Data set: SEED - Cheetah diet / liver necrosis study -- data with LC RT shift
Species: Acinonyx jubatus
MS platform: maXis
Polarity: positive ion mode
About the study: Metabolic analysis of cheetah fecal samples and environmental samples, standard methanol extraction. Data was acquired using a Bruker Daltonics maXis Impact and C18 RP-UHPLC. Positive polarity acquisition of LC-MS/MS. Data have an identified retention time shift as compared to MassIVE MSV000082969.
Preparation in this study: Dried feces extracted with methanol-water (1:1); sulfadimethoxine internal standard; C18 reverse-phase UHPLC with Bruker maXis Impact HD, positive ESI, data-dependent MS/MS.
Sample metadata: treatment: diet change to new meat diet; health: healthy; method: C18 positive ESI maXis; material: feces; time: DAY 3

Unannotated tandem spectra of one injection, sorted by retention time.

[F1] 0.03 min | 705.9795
705.9852|265, 645.0059|124, 644.0101|999, 602.0226|308

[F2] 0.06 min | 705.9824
705.9760|272, 646.0168|73, 645.0078|134, 644.0131|999, 622.0450|54, 602.0254|213, 582.0139|108

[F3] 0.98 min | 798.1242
623.0266|80, 622.0320|88, 291.0659|51, 178.1068|103, 177.1026|418, 161.0801|202, 160.0759|999

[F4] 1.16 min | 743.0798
646.0206|32, 645.0145|144, 644.0104|999, 123.0616|32, 122.0579|240

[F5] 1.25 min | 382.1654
301.1062|41, 284.1006|35, 283.0983|159, 220.0497|281, 203.0430|69, 202.0391|890, 185.0308|68, 184.0289|999, 174.0443|63, 156.0343|127, 138.0222|77, 84.9601|51

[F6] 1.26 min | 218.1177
192.0559|43, 190.0176|33, 178.0909|47, 174.0444|147, 174.0246|57, 172.0039|102, 168.9316|29, 161.0143|28, 156.0349|227, 156.0098|114, 153.9942|52, 146.0681|85, 139.0549|29, 138.0216|176, 137.0606|494, 128.0551|124, 122.0580|999, 119.0506|90, 100.0767|32, 86.0993|27, 84.9612|56

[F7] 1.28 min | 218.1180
192.0527|66, 185.9790|28, 179.0263|29, 178.0931|29, 176.9799|29, 174.0446|146, 172.0042|80, 169.9886|31, 162.0668|50, 157.0343|27, 156.0329|264, 156.0126|118, 146.0639|107, 143.0054|29, 138.0228|64, 137.0599|637, 132.1033|45, 128.0535|83, 122.0580|999, 119.0481|99, 100.0740|87, 84.9609|41

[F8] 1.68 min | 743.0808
645.0164|162, 644.0128|999, 623.0383|99, 622.0294|746, 539.9988|38, 122.0959|139, 122.0577|184, 105.0698|160

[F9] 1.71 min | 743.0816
645.0184|166, 644.0103|999, 643.8904|40, 623.0322|94, 622.0258|679, 122.0982|75, 122.0585|276, 105.0710|106

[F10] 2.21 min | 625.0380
623.0317|182, 622.0290|999, 558.0169|36, 540.0058|121, 477.9905|44, 475.9936|27, 455.9874|26, 393.9713|27

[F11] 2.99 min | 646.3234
644.0074|63, 445.2019|235, 428.1835|70, 359.1736|126, 358.1732|999, 342.1460|56, 341.1450|149, 340.1594|63, 324.1227|53, 317.1466|68, 300.1235|65, 288.1539|63, 261.1204|294, 244.0940|220, 212.1036|370, 201.1239|104, 173.1293|153, 167.0831|53, 157.0970|140, 147.0775|131, 139.0859|65, 101.0730|53

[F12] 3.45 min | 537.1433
389.0900|102, 372.0833|128, 371.0801|553, 259.0489|104, 243.0430|21, 242.0423|77, 241.0389|653, 224.0311|92, 223.0283|999, 206.0215|85, 205.0175|808

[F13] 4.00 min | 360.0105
300.8937|54, 236.1466|63, 235.1435|307, 218.1176|202, 217.1357|86, 207.1215|99, 206.1187|999, 192.1032|94, 180.1029|63, 175.1199|84, 166.0858|201, 146.0961|60

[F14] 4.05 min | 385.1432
303.1691|36, 181.1052|112, 180.1021|999, 179.0949|20, 138.0919|47, 125.0785|23, 124.0753|182, 120.0799|25

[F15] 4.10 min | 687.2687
687.2650|61, 647.2061|88, 591.3223|50, 590.3037|202, 589.3025|653, 563.1948|57, 562.1631|52, 544.1674|41, 466.2253|52, 465.2202|241, 465.0455|38, 464.2191|999, 297.1208|38

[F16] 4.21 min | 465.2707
465.2710|403, 447.2577|45, 345.1773|189, 344.1736|999, 343.1652|210, 286.1654|34, 285.1602|195, 283.1453|33, 271.1447|36, 242.1312|40, 241.1307|298, 224.1037|60, 211.1212|26, 206.0915|56, 197.1388|68, 194.0959|37, 180.1075|36, 171.0934|26, 170.0933|158, 153.0665|53, 150.1037|26, 109.0759|36

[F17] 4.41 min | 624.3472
622.0282|999, 558.0153|42, 540.0048|117, 477.9888|44, 475.9938|27, 467.2391|27, 466.2350|41, 455.9893|22, 393.9703|23

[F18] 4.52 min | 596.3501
596.3517|132, 594.3350|108, 593.3300|234, 472.2710|26, 471.2690|167, 470.2650|591, 469.2551|132, 468.2485|137, 346.1822|110, 345.1775|678, 344.1725|999, 343.1662|430, 285.1618|30, 166.0872|33

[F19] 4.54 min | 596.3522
596.3515|132, 594.3346|133, 593.3311|198, 472.2740|36, 471.2685|152, 470.2652|640, 469.2547|144, 468.2480|174, 347.1852|22, 346.1834|87, 345.1784|677, 344.1719|999, 343.1663|394, 180.1021|27, 166.0856|34

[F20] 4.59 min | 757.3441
757.3434|72, 635.2725|29, 634.2740|67, 633.2690|88, 592.3246|47, 591.3170|231, 590.3077|210, 589.3028|415, 511.1997|65, 510.1954|248, 509.1927|999, 482.2259|31, 468.2453|119, 467.2404|229, 466.2332|597, 465.2278|373, 464.2184|361, 421.2333|46, 406.2172|35, 359.1568|67, 299.1463|33, 180.1055|27

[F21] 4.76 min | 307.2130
248.1749|36, 247.1786|162, 243.0978|40, 183.1218|187, 182.1178|999, 181.1053|43, 180.1021|288, 171.0131|61, 165.1082|62, 165.0912|33, 164.1068|243, 153.0038|96, 137.0094|84, 136.1131|47, 136.0768|41, 126.0932|78, 123.1007|61, 122.0962|627, 121.0131|126, 120.0793|35, 105.0709|37, 83.0882|41

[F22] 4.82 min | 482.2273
364.0887|32, 360.1639|168, 359.1601|999, 358.1553|137, 332.1692|53, 331.1621|272, 314.1648|32, 299.1408|35, 271.1466|73, 258.1436|40, 213.1308|39, 180.1017|189, 166.0876|99, 164.0700|43, 152.0764|33, 148.0754|60, 147.1197|31, 124.0781|30, 120.0797|32

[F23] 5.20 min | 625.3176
623.0317|270, 622.0289|999, 558.0169|44, 541.0112|24, 540.0066|127, 477.9900|54, 475.9933|27, 455.9873|28, 415.9724|24, 413.9776|27, 393.9726|32

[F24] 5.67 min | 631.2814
631.2812|999, 510.2218|112, 509.2199|123, 508.2119|349, 506.1986|138, 454.2006|114, 452.1854|123, 401.1395|68, 383.1315|64, 377.1370|97, 367.1508|77, 366.1457|88, 365.1395|787, 359.1293|111, 349.1454|109, 348.1286|181, 347.1282|939, 341.1155|88, 331.1327|82, 330.1213|94, 329.1187|583, 180.1009|112

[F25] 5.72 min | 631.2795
631.2784|923, 510.2208|47, 509.2141|139, 508.2100|366, 507.2021|62, 506.1969|168, 452.1879|153, 401.1394|49, 383.1263|52, 377.1389|101, 366.1402|154, 365.1386|698, 359.1302|101, 349.1428|54, 348.1307|174, 347.1294|999, 341.1147|75, 331.1283|64, 330.1187|108, 329.1179|758, 303.1732|90, 180.1024|223

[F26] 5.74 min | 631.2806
631.2805|876, 510.2187|67, 509.2169|122, 508.2107|426, 506.1950|189, 454.2045|71, 452.1844|142, 401.1410|74, 383.1281|70, 377.1372|66, 367.1537|101, 366.1402|135, 365.1385|799, 359.1313|164, 349.1436|154, 348.1335|204, 347.1277|999, 341.1193|130, 331.1299|159, 330.1207|206, 329.1187|731, 180.1009|136

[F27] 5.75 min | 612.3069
508.2172|33, 490.2299|75, 385.1441|30, 367.1623|33, 366.1526|44, 365.1490|45, 349.1425|40, 347.1261|42, 329.1179|55, 327.1660|32, 326.1541|34, 325.1518|476, 315.1655|75, 314.1564|151, 313.1525|999, 304.1762|32, 303.1714|139, 281.1630|99, 202.0844|643, 190.0822|38, 180.1024|425, 146.0570|36

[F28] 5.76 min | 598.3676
305.1852|56, 304.1736|32, 303.1708|132, 181.1052|143, 180.1024|999

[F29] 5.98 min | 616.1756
616.1774|999, 614.1765|68, 558.1599|73, 558.0167|53, 557.1640|302, 540.0108|304, 477.9942|162, 475.9917|59, 457.9921|46, 455.9852|52, 413.9755|83, 413.2655|44, 291.9398|59

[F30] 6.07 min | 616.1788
616.1741|999, 614.1829|130, 558.1724|127, 558.0165|111, 557.1632|383, 540.0104|474, 477.9930|151, 475.9880|118, 455.9872|79, 395.9681|69, 393.9657|68, 373.9744|92, 351.9628|99, 331.9507|92, 299.1211|56, 164.9269|65

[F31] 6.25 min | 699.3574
699.3555|999, 537.3000|171, 123.0831|33

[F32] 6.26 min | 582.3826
548.3726|210, 547.3657|450, 546.3594|999, 175.0758|53, 165.0922|165, 80.9488|53

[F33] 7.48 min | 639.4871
639.4826|270, 376.2445|71, 375.2408|272, 359.2393|35, 358.2353|156, 357.2309|999, 345.2404|54, 341.2141|48, 340.2213|125, 339.2208|727, 322.2123|79, 321.2120|180

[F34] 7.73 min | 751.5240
717.5178|31, 716.5063|45, 715.5070|73, 627.4399|46, 626.4427|56, 610.4363|61, 609.4341|155, 608.4313|231, 594.4515|26, 593.4366|75, 592.4293|154, 591.4257|424, 590.4215|999, 590.3395|22, 425.3436|21

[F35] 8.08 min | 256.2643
256.2625|999, 130.1252|65, 102.0951|65, 97.1033|50, 88.0750|127

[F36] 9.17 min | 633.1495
633.1483|999, 631.4153|29, 393.1919|31, 361.0255|37, 360.0228|31, 357.0692|80, 356.0662|38, 355.0732|60, 301.0551|67, 299.0666|29, 285.0100|32, 269.9846|29, 223.0600|58, 184.8870|36, 149.0444|28

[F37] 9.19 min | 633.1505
633.1495|999, 431.0953|17, 361.0250|26, 359.0264|23, 358.0634|18, 357.0673|95, 356.0686|58, 355.0736|79, 302.0578|33, 300.0648|35, 287.0091|31, 286.0059|19, 285.0071|32, 283.0540|31, 281.0670|17, 253.1061|19, 237.1071|22, 225.0611|48, 224.0621|27, 223.0664|38, 177.0935|16, 73.0485|24

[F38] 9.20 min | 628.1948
625.0383|99, 429.0842|130, 372.1008|86, 371.0991|243, 359.0251|205, 357.0660|213, 356.0698|407, 355.0700|999, 341.0193|153, 300.0646|82, 299.0623|352, 286.0118|130, 285.0081|280, 281.0500|194, 268.0010|126, 267.0001|228, 227.0392|82, 226.0434|80, 225.0433|280, 224.0659|109, 223.0648|543, 149.0444|104

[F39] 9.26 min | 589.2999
587.5474|62, 327.3311|41, 310.3120|116, 309.3267|55, 302.1593|182, 301.1556|999, 299.1396|96, 288.1440|48, 273.1607|37, 195.1000|27, 193.0852|36, 181.0875|29, 139.0742|29

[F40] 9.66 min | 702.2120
445.1169|73, 430.0878|153, 429.0898|239, 372.1068|104, 371.1024|179, 361.0284|104, 360.0294|116, 359.0287|300, 357.0662|131, 356.0725|352, 355.0701|999, 342.0161|93, 341.0183|156, 300.0630|117, 299.0620|374, 297.0781|69, 285.0075|172, 281.0547|177, 268.0013|95, 267.0049|96, 225.0426|166, 223.0632|401

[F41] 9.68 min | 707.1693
707.1674|999, 705.4966|17, 373.0954|16, 372.1030|18, 360.0317|20, 359.0331|17, 358.0666|24, 357.0652|65, 356.0739|45, 355.0710|32, 300.0677|22, 299.0654|31, 287.0073|38, 285.0134|28, 281.0508|31, 227.0454|18, 225.0578|27, 224.0640|39, 223.0651|21, 197.0804|17, 149.0454|21, 123.0826|17

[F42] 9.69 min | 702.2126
445.1191|170, 429.0869|322, 372.1107|129, 371.1043|273, 361.0222|137, 360.0255|146, 359.0287|498, 357.0664|247, 356.0697|306, 355.0699|999, 342.0201|136, 341.0186|246, 299.0628|439, 286.0069|129, 285.0043|184, 281.0506|342, 253.1080|128, 225.0452|175, 224.0708|120, 223.0638|372, 149.0400|105, 73.0491|167

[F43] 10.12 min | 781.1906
781.1866|999, 431.0842|23, 374.0988|32, 371.1029|28, 361.0284|56, 359.0301|43, 358.0705|47, 357.0682|100, 356.0699|100, 355.0713|111, 343.0171|31, 341.0200|24, 301.0610|23, 300.0620|37, 299.0641|56, 297.0770|25, 286.0114|19, 285.0098|31, 281.0506|70, 225.0567|31, 224.0634|28, 223.0640|28

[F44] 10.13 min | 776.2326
430.0905|137, 429.0893|243, 372.1018|114, 371.1018|401, 361.0287|101, 360.0322|127, 359.0289|340, 357.0669|245, 356.0713|375, 355.0703|999, 342.0225|105, 341.0200|146, 300.0615|113, 299.0630|520, 285.0106|217, 282.0527|90, 281.0503|287, 267.0014|146, 225.0450|132, 223.0645|399, 149.0453|94, 73.0478|91

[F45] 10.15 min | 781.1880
781.1896|999, 429.0901|26, 373.0977|36, 372.0995|39, 361.0264|54, 359.0265|78, 358.0726|29, 357.0662|177, 356.0728|99, 355.0700|119, 301.0593|42, 300.0646|54, 299.0620|65, 297.0867|41, 287.0182|25, 285.0139|50, 283.1134|32, 281.0521|47, 225.0448|32, 223.0616|55, 149.0467|26, 91.0578|28

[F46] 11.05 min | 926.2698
445.1180|171, 430.0940|171, 429.0883|260, 373.0943|149, 372.1028|167, 371.1025|483, 361.0277|67, 360.0308|80, 359.0278|227, 357.0676|320, 356.0710|468, 355.0705|999, 341.0196|136, 300.0646|74, 299.0618|329, 297.0795|92, 285.0103|127, 282.0555|65, 281.0537|153, 266.9976|99, 225.0429|123, 223.0644|140

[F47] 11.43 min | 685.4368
685.4365|999

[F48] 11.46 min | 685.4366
685.4360|999

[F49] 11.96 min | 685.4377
685.4351|999, 683.6368|53, 683.4379|41, 683.3224|68, 253.1050|42, 226.9508|55, 211.0996|49, 209.0802|40, 197.0785|76, 195.0990|47, 181.0847|65, 137.0550|48, 123.0427|40

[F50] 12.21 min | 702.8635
430.9170|45, 362.9268|189, 294.9407|45, 291.9063|41, 282.8936|61, 280.8931|80, 253.1116|35, 227.9548|47, 226.9534|999, 223.9168|38, 158.9648|286, 90.9789|77
